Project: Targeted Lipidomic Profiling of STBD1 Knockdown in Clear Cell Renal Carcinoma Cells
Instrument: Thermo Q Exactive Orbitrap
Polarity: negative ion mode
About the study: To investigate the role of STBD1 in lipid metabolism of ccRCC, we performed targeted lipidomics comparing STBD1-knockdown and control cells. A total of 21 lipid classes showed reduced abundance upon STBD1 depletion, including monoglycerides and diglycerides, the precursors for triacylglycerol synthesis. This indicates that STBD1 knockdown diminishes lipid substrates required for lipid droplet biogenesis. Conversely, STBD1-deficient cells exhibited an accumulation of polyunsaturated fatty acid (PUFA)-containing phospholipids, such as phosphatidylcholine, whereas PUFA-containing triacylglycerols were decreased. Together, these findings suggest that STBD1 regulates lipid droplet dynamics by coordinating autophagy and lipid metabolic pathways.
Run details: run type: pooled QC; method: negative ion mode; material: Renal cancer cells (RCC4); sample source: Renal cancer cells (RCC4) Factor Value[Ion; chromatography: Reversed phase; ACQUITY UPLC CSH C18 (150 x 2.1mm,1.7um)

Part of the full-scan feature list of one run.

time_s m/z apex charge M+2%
235 528.8459 1.9e4 - -
235 534.3568 1.9e4 2 -
235 267.8481 1.8e4 - -
235 202.9394 1.8e4 - -
235 548.8585 1.8e4 - -
235 328.1690 1.8e4 - -
235 288.9366 1.7e4 - -
235 233.9306 1.7e4 - -
235 204.9400 1.6e4 - -
235 411.1200 1.6e4 - -
235 560.8852 1.6e4 - -
236 514.8936 1.7e5 1 -
236 520.9105 1.5e5 - -
236 473.2829 1.5e5 1 -
236 371.1533 1.1e5 1 -
236 582.8813 1.1e5 - -
236 311.2022 1.1e5 1 -
236 433.1135 1.0e5 1 43
236 394.8911 9.0e4 - -
236 236.1053 7.6e4 - -
236 371.9012 7.4e4 - -
236 304.9144 7.4e4 - -
236 328.9040 7.0e4 - -
236 439.8888 6.8e4 3 -
236 239.9029 6.8e4 - -
236 322.9140 6.4e4 - -
236 362.9409 5.9e4 - -
236 390.9019 5.6e4 - -
236 594.8380 5.3e4 - -
236 225.8971 5.2e4 - -
236 221.1545 5.0e4 - -
236 326.9037 4.9e4 - -
236 446.3313 4.7e4 - -
236 229.8740 4.1e4 - -
236 372.1379 4.1e4 - -
236 442.1669 3.8e4 - -
236 466.8744 3.8e4 - -
236 398.1616 3.7e4 - -
236 434.1438 3.7e4 - -
236 417.1187 3.7e4 - -
